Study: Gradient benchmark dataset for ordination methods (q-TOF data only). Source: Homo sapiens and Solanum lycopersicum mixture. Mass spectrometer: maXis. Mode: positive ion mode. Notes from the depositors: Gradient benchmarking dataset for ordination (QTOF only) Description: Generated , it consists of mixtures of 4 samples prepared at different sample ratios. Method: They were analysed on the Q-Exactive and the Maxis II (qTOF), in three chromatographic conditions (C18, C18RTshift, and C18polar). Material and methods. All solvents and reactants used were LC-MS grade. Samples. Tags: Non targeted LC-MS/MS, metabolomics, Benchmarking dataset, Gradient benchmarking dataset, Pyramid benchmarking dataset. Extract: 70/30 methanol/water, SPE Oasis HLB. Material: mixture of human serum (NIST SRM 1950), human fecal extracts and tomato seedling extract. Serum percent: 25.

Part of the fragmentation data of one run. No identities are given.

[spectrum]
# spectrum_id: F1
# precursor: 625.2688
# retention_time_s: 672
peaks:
622.0285=100;
623.0317=33;
540.0060=16;
477.9908=7;
558.0162=5;
393.9691=4;
541.0118=4;
475.9956=3;
455.9883=3;
413.9764=3;
415.9711=2;
331.9557=2;
478.9913=2;
351.9600=1;
625.2633=1;
457.9834=1;
289.9446=1;
559.0208=1

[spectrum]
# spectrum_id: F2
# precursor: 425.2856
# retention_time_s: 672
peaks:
425.2898=100;
285.0976=13;
317.1829=9;
309.1368=9;
255.0919=8;
269.1049=7;
217.0733=7;
245.1059=6;
121.1020=6;
95.0839=5;
135.1159=5;
223.1016=5;
183.0327=5;
91.0560=4;
184.9534=4;
349.1747=4;
267.2103=4;
317.1600=4

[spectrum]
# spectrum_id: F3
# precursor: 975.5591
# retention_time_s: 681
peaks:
975.5667=100;
972.5900=11;
682.3341=10;
971.6068=9;
681.3640=8;
347.0833=6;
142.1031=6;
221.1314=6;
813.5305=5

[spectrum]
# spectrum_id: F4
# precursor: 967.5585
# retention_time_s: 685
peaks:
967.5557=100;
711.3195=10;
711.3615=8;
281.0503=5;
697.1011=5

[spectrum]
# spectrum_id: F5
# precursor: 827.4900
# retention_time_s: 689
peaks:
827.4938=100;
519.2956=24;
825.4742=24;
520.2913=11;
549.2628=7;
331.1938=7;
287.0672=5;
95.0471=5;
771.4598=5;
551.2728=4;
203.0245=4

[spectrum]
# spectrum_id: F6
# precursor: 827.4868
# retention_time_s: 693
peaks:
827.4911=100;
519.2947=11;
549.2669=9;
520.2960=5;
550.2617=5;
331.1894=4;
825.4765=3;
551.2738=2;
825.4288=2;
239.0917=1;
171.0975=1;
159.0354=1;
350.2433=1;
123.0567=1;
291.1989=1;
241.1421=1;
665.4334=1

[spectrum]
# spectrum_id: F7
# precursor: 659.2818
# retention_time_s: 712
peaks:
659.2852=100;
336.1732=11;
657.4532=8;
238.0661=5;
284.0719=4;
381.1945=4;
367.1736=4;
189.0055=4;
339.1778=4;
237.1049=4;
193.0817=4;
95.0881=3;
177.0795=3;
295.1212=3;
199.0303=3;
268.0660=3;
158.9879=3;
254.0501=3

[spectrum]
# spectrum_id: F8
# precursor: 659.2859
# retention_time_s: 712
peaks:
659.2875=100;
657.4565=19;
354.1826=5;
337.1794=3;
336.1667=3;
339.1788=2;
270.0910=2;
259.2024=2;
341.1497=2;
391.1718=2;
123.0371=2;
107.9532=2;
179.1003=2;
238.0747=2;
582.2684=2;
196.1363=2;
218.9975=2;
321.2352=2

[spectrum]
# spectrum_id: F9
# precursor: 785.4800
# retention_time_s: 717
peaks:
785.4810=100;
491.2616=24;
184.0728=24;
535.2836=10;
783.4673=6;
307.2265=6;
536.2980=5;
291.1994=4;
317.2026=4;
492.2674=4;
313.2662=3;
253.1417=3;
107.0850=3;
306.2803=2;
211.1546=2;
603.4633=2;
486.2745=2;
491.1882=2

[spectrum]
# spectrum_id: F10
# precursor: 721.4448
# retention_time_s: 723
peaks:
721.4518=100;
497.3084=21;
465.2103=13;
719.4023=12;
223.0941=9;
498.3035=8;
477.1597=7;
156.1136=6;
95.0852=6;
257.2640=5;
180.1731=5;
253.1046=5;
277.1005=5

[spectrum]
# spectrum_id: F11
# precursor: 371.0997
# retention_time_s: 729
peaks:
285.0088=100;
299.0615=58;
266.9977=57;
283.0326=26;
286.0055=26;
268.9791=23;
167.0591=15;
281.0527=15;
98.9773=11;
303.0199=9;
269.9805=9;
147.1149=8;
300.0605=8;
267.9947=7;
168.0563=6;
149.0440=6;
287.0064=6;
248.9895=6

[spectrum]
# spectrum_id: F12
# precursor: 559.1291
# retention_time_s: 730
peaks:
559.1320=100;
357.0681=8;
301.0576=8;
225.0610=5;
223.0591=5;
227.0390=5;
224.0634=5;
358.0645=5;
225.0446=4;
285.0106=4;
299.0595=4;
287.0039=3;
226.0452=3;
356.0677=3;
355.0718=3;
288.0081=2;
286.0086=2;
300.0672=2

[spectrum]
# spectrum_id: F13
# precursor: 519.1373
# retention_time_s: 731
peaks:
299.0595=100;
167.0548=46;
300.0613=28;
281.0524=24;
344.9749=19;
149.0415=18;
301.0598=18;
326.9643=15;
225.0471=14;
359.0280=11;
282.0493=11;
341.0187=10;
345.9805=10;
284.0238=8;
517.3505=8;
239.1019=8;
95.0829=7;
147.1160=7

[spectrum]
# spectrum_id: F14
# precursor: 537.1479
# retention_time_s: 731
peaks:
285.0090=100;
355.0686=97;
299.0613=88;
225.0426=71;
223.0635=54;
266.9987=27;
356.0719=21;
286.0123=20;
281.0530=17;
300.0615=13;
359.0306=13;
167.0547=13;
226.0447=12;
207.0302=10;
268.9803=9;
357.0675=9;
267.9999=9;
224.0624=9

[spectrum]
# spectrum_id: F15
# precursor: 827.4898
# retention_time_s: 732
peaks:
827.4906=100;
519.2938=23;
809.4856=14;
331.1850=10;
810.4945=7;
729.4108=7;
520.2999=5;
549.2551=5;
313.1789=4;
261.2235=4;
811.4810=3;
335.2441=3;
521.3054=3;
335.2748=3;
332.1945=3;
531.2344=3;
250.1713=3;
730.3902=3

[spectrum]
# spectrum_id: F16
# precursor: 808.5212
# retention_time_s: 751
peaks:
808.5236=100;
184.0710=91;
533.2723=38;
519.2971=26;
315.1948=22;
497.3148=18;
275.2013=15;
609.4509=15;
551.2767=13;
520.2919=13;
337.2774=13;
551.2235=13;
806.4984=12;
304.1295=11;
145.0995=11;
335.2572=11;
741.4677=10;
350.2390=10

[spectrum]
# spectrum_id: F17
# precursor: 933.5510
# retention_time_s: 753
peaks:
933.5583=100;
313.2719=11;
589.4796=10;
655.3331=9;
277.2179=9;
681.3569=9;
351.2483=5;
773.5065=4

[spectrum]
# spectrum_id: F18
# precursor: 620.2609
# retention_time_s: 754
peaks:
540.0059=100;
477.9896=39;
561.2482=36;
558.0175=30;
475.9945=21;
393.9703=19;
593.2775=16;
455.9877=16;
415.9728=14;
413.9773=13;
562.2578=12;
331.9547=11;
533.2555=9;
541.0115=8;
351.9577=7;
457.9859=6;
594.2821=6;
289.9422=6

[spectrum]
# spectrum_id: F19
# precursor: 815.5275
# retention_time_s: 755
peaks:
815.5238=100;
184.0710=50;
812.4907=20;
519.2855=19;
537.2935=12;
520.2919=8;
813.5013=8;
305.1128=5;
245.1396=5;
91.0402=5;
674.0336=5;
521.3036=5

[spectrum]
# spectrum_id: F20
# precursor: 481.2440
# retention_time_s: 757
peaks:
481.2441=100;
425.1832=13;
189.0101=12;
426.1929=9;
235.0474=9;
119.0814=7;
199.0269=6;
105.0694=6;
275.0778=5;
121.0610=5;
213.1256=5;
332.1459=5;
205.0864=5;
85.0283=5;
282.9048=4;
162.0045=4;
324.7332=4

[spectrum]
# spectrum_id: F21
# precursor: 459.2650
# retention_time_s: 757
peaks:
291.0756=100;
347.1396=73;
403.2057=67;
404.2066=18;
348.1357=14;
292.0757=13;
197.0353=8;
200.9801=7;
293.0842=6;
117.0754=5

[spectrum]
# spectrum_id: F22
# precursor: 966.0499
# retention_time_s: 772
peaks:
335.2595=100;
335.1500=38;
831.4545=30;
497.3099=30;
261.2213=24;
962.5861=23;
833.4531=22;
659.3643=21;
336.2617=21;
332.1531=20;
333.1497=19;
832.4516=17;
337.1466=16;
498.3154=16;
225.0426=15;
336.1526=15;
963.5725=13;
97.0294=12

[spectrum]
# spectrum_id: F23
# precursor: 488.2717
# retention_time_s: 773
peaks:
317.1788=100;
318.1802=40;
335.1869=31;
335.2556=9;
336.1937=8;
170.9998=8;
201.0071=7;
109.1025=6;
147.1182=6;
133.1045=6;
177.0089=6;
191.0223=6;
91.0588=5;
279.0356=5;
187.1462=5;
195.1444=4;
161.1297=4;
218.1656=4

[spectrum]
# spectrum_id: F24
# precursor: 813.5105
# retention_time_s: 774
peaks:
813.5149=100;
184.0727=32;
519.2907=22;
535.2886=8;
536.2969=7;
520.2887=5;
185.0803=4;
317.2117=4;
335.2585=3;
107.0858=3;
810.5368=3;
497.3032=2;
535.2031=2;
521.2891=1

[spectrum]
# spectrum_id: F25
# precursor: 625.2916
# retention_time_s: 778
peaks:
622.0291=100;
623.0325=30;
545.2546=20;
540.0058=14;
605.2745=13;
623.2853=11;
546.2570=8;
573.2502=7;
477.9899=6;
606.2802=5;
558.0159=5;
541.0095=4;
393.9701=4;
455.9848=4;
475.9930=3;
574.2505=3;
413.9772=3;
331.9547=2

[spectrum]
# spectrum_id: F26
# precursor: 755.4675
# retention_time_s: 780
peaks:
755.4709=100;
491.2679=26;
184.0719=18;
505.2789=14;
344.2904=12;
313.2768=10;
123.0438=10;
135.1194=9;
211.0973=8;
295.1158=7;
492.2649=7;
477.2363=7;
314.2917=6;
179.0729=6;
287.2373=5;
329.2668=5;
335.2509=5;
201.0229=5

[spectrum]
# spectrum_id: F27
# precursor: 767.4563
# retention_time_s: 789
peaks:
519.2934=100;
313.2766=63;
489.2473=57;
491.2621=55;
184.0705=47;
765.4256=44;
654.4603=39;
653.4221=37;
126.0190=34;
765.4973=32;
351.2216=32;
200.9977=31;
353.2640=30;
259.2103=30;
273.1866=29;
127.0368=29;
599.4216=29;
255.1151=28

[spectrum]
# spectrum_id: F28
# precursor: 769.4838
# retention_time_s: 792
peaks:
769.4863=100;
184.0723=17;
767.4703=17;
491.2578=7;
655.4467=6;
654.4395=4;
657.4761=4;
600.4443=4;
658.4854=4;
466.3036=3;
489.2558=3;
397.3751=3;
76.9779=3;
117.0730=3;
239.2369=3;
497.3125=3;
360.2936=3;
307.2227=3

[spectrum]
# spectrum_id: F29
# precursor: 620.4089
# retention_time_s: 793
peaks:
540.0058=100;
477.9900=36;
558.0172=31;
393.9711=22;
475.9937=18;
455.9875=18;
413.9759=13;
415.9734=10;
331.9554=10;
541.0073=10;
620.4094=8;
351.9600=7;
289.9412=6;
457.9834=6;
395.9677=5;
353.9551=5;
290.9271=4;
373.9631=4

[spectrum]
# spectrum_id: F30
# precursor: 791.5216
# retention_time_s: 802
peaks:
791.5260=100;
184.0722=28;
497.3103=12;
736.5501=11;
535.2855=9;
498.3112=6;
789.5145=5;
721.4528=5;
259.2068=5;
105.0756=4;
106.0696=4;
123.1179=4

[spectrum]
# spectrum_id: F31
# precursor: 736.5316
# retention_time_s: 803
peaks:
736.5320=100;
482.3057=1;
184.0740=1;
177.1608=1

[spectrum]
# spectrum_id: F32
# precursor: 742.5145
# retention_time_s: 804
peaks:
262.2529=100;
414.2155=27;
516.4761=25;
263.2561=23;
739.5389=21;
355.1994=19;
534.4928=17;
416.2147=13;
280.2571=12;
411.2170=11;
250.2552=10;
613.4503=10;
356.1978=10;
354.1885=9;
426.2125=9;
738.5405=8;
517.4820=7;
535.4914=7

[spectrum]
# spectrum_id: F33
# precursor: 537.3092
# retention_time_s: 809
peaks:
284.2948=100;
283.2628=96;
537.3074=85;
256.2619=63;
311.2931=57;
262.2501=27;
282.2809=18;
302.3029=12;
280.2579=6;
263.2478=5;
312.2914=4;
102.0930=4;
363.1692=4;
285.2890=4;
123.1147=4;
251.1207=4;
254.2571=3;
337.1929=3

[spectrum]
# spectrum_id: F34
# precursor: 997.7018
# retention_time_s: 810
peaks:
997.6968=100;
117.0926=5;
123.1195=4

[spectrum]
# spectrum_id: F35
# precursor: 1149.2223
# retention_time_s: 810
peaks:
469.2782=100;
307.2255=39;
803.4240=38;
497.3106=34;
470.2805=30;
804.4269=28;
335.2619=22;
335.1514=20;
805.4089=18;
806.4211=15;
381.1577=10;
382.1609=10;
121.0991=9;
308.2268=9;
498.3121=8;
261.2217=8;
307.1197=8;
775.4626=7

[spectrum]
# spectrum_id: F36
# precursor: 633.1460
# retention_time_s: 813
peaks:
633.1503=100;
357.0708=10;
225.0614=7;
223.0641=6;
356.0735=6;
358.0685=6;
355.0693=6;
301.0620=6;
299.0630=5;
300.0665=4;
361.0279=4;
286.0102=3;
285.0144=3;
359.0641=3;
224.0645=3;
359.0294=3;
227.0411=2;
287.0068=2

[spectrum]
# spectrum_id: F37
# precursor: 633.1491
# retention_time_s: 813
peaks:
633.1505=100;
357.0673=12;
223.0644=8;
301.0591=7;
299.0621=7;
287.0076=6;
285.0096=6;
225.0431=6;
356.0700=6;
355.0721=6;
358.0710=6;
300.0628=5;
361.0260=4;
286.0140=4;
373.0992=3;
227.0426=3;
224.0659=3;
281.0496=3

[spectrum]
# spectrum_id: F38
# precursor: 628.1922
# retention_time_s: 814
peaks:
355.0693=100;
223.0639=61;
299.0611=59;
285.0101=58;
225.0438=43;
356.0703=36;
359.0278=33;
371.1002=18;
357.0661=17;
300.0627=16;
286.0111=14;
224.0636=13;
266.9999=11;
281.0511=11;
341.0165=10;
360.0290=9;
167.0565=8;
429.0890=7

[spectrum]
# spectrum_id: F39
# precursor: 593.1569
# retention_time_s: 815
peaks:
285.0108=100;
239.0956=76;
355.0680=59;
299.0595=59;
356.0702=33;
418.9949=26;
167.0571=24;
149.0455=24;
266.9980=21;
221.0831=20;
344.9829=20;
281.0531=18;
286.0105=18;
240.0970=18;
357.0694=14;
300.0589=13;
400.9873=13;
287.0040=12

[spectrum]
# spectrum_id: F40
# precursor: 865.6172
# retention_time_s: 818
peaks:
865.6211=100;
264.2671=23;
520.5048=11;
265.2739=8;
521.4987=5;
502.4998=3;
612.4797=3;
844.6254=3;
99.0734=3;
381.2162=3;
491.2645=3

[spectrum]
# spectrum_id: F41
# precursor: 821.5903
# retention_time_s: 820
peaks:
821.5978=100;
184.0710=9;
687.3152=5;
335.2565=5;
306.2903=4;
164.9199=4

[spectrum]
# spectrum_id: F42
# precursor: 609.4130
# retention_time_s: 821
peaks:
607.2914=100;
547.2700=34;
548.2726=17;
461.2323=7;
460.2237=6;
549.2718=4;
579.2936=3;
505.2236=3;
575.2603=3;
497.4150=3;
447.2176=3;
462.2346=2;
487.2466=2;
506.2292=2;
459.2168=2;
473.2322=1;
519.2617=1;
520.2414=1

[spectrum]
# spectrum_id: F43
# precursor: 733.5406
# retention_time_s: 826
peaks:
733.5417=100;
184.0718=12;
625.4321=7;
187.0218=7;
79.0583=7;
241.1913=6;
332.2238=6;
319.8794=6;
211.1073=6

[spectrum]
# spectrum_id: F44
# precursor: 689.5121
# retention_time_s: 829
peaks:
689.5170=100;
686.4382=12;
565.3945=10;
195.0012=8;
687.4507=7;
109.0994=6;
125.0227=5;
123.1153=4

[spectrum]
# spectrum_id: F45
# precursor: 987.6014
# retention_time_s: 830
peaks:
987.6040=100;
681.3403=12;
825.5220=7;
745.4822=6;
825.5660=6;
181.0872=6;
163.9659=6;
746.4973=5;
400.1121=5

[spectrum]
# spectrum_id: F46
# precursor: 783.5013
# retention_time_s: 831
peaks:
783.5029=100;
184.0740=58;
505.2802=17;
519.2942=17;
311.2577=9;
121.0992=7;
107.0833=7;
321.2494=7;
506.2833=7;
307.2193=5;
211.0988=5;
520.2957=5;
247.2071=4;
185.0813=4;
781.4041=4;
146.1036=4;
233.1884=4;
407.2781=4

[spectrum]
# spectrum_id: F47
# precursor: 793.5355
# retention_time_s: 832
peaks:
793.5376=100;
537.3021=23;
184.0704=13;
497.3177=7;
275.2010=7;
623.4340=6;
349.2306=6;
95.0798=5

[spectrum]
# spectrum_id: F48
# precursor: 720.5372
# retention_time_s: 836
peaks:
720.5393=100;
184.0726=3;
717.5381=2;
264.2680=2;
459.3340=2;
448.2997=2;
125.1338=2;
135.1146=2;
231.1772=2;
93.0707=2;
539.3245=2;
313.2739=1;
551.3224=1

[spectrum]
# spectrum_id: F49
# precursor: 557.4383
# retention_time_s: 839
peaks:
557.4364=100;
147.1158=8;
253.1394=7;
223.1485=6;
85.0280=6;
195.1004=6;
142.9040=5;
201.1708=5;
184.8913=5;
237.1084=5

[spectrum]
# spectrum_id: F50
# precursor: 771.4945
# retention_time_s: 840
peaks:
771.5024=100;
493.2765=17;
184.0730=17;
519.3023=13;
494.2812=12;
520.2874=12;
659.4731=11;
769.4852=10;
660.5022=8;
147.1122=7;
396.2475=6;
647.4178=6;
342.2839=6;
313.2689=5;
277.2161=5;
81.0611=5;
309.2456=5;
215.1758=5

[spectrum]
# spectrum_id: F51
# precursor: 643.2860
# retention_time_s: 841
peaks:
643.2880=100;
333.2003=4;
197.1289=4;
227.1231=4;
389.2261=3;
137.0556=3;
373.1743=3;
313.2735=2;
253.1016=2;
221.0743=2

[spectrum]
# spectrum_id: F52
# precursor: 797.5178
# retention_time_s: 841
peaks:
797.5126=100;
184.0713=26;
795.4981=14;
341.3087=6;
327.1808=6;
169.1615=5;
450.2019=5;
538.5272=5

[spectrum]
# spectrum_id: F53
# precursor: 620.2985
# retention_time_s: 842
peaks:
561.2852=100;
562.2884=33;
540.0064=21;
593.2755=14;
461.2326=9;
477.9890=7;
533.2537=7;
558.0162=7;
460.2232=6;
563.2931=6;
594.2813=5;
475.9940=4;
575.2639=4;
393.9703=4;
459.2163=4;
455.9872=4;
589.2817=3;
473.2322=3

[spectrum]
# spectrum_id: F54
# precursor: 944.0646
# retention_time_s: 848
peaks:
313.2722=100;
335.2585=90;
809.4751=68;
940.5938=67;
810.4736=38;
261.2211=36;
811.4602=29;
409.1901=26;
335.1549=21;
337.1465=21;
381.0298=20;
941.5953=20;
145.0507=20;
497.3116=19;
659.3680=18;
475.3296=18;
939.5895=18;
97.0286=18

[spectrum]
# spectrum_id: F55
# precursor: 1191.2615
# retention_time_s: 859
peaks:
497.3077=100;
831.4525=40;
335.2569=35;
498.3158=21;
833.4542=19;
832.4643=18;
834.4640=15;
336.2628=14;
335.1531=14;
261.2219=9;
410.1963=7;
332.1572=7;
497.2509=6;
803.9972=6;
337.1519=6;
499.3132=5;
804.4914=5;
571.2502=5

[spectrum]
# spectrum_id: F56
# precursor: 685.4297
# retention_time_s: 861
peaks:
685.4371=100;
195.0986=11;
251.1274=7;
97.0661=6;
683.4023=6;
219.0625=5;
205.0841=5;
335.2076=5;
237.1438=5;
209.0811=5

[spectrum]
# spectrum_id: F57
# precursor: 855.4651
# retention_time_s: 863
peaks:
797.5174=100;
798.5173=54;
799.5168=19;
519.2870=16;
261.1486=8;
798.4224=8;
199.1591=6;
253.0941=6;
739.4440=6;
209.0221=5;
800.5671=5

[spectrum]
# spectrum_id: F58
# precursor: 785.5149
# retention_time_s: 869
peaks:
184.0724=100;
785.5158=76;
507.2956=13;
508.3065=11;
520.3002=9;
195.0029=8;
389.2490=7;
187.0040=7;
782.5386=7;
519.2861=6;
197.0143=6;
351.2444=5;
125.0630=5

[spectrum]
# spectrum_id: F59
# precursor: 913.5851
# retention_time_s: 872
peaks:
913.5854=100;
657.3450=8;
148.9870=7;
658.3595=5;
659.3647=5;
751.5495=5;
685.4727=5;
150.1373=4;
237.0157=4

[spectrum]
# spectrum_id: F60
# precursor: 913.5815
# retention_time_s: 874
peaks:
913.5850=100;
659.3570=10;
657.3381=9;
751.5144=3;
658.3423=2;
197.0797=2;
163.0776=2
